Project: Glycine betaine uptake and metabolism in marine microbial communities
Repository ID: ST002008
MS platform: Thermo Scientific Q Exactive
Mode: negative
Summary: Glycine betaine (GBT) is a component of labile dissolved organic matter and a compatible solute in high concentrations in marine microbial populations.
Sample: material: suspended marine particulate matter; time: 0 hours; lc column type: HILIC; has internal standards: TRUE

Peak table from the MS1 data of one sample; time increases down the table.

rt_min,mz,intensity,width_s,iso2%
8.47,87.0438,2.7e5,30,-
8.47,61.0046,2.6e5,8,-
8.49,239.1126,5.7e4,18,-
8.50,132.8667,9.7e5,84,-
8.50,174.8601,1.1e5,47,-
8.50,101.0232,6.6e4,6,-
8.54,189.0772,1.0e5,11,-
8.54,182.8559,7.8e4,37,-
8.54,100.0391,7.6e4,12,-
8.54,121.0395,4.7e4,11,-
8.55,227.8404,1.2e5,13,-
8.55,154.0863,5.8e4,6,-
8.55,325.1842,5.3e4,8,-
8.58,177.0773,8.4e4,12,-
8.60,83.0238,9.2e5,26,-
8.60,61.0009,5.7e5,14,-
8.60,65.9971,1.3e5,19,-
8.60,98.9727,8.7e4,32,-
8.61,182.8607,7.5e4,24,-
8.63,60.9831,7.0e5,3,-
8.63,134.8639,5.7e5,102,-
8.64,246.0570,3.5e5,90,-
8.64,232.9244,1.0e5,38,-
8.64,125.0345,7.7e4,29,-
8.66,61.0164,5.1e5,14,-
8.66,151.0251,1.1e5,39,-
8.66,61.0055,1.0e5,6,-
8.66,108.9362,6.0e4,14,-
8.69,136.0119,1.6e5,10,-
8.71,60.9666,7.1e5,9,-
8.71,189.0154,3.6e5,13,-
8.71,61.0270,1.3e5,22,-
8.71,61.0041,1.3e5,10,-
8.71,60.9790,1.1e5,8,-
8.71,186.0180,7.9e4,9,-
8.72,311.1689,6.5e4,7,-
8.74,150.0410,2.7e5,13,-
8.74,191.0125,1.3e5,12,-
8.74,144.0556,5.4e4,8,-
8.75,112.9980,3.0e5,64,-
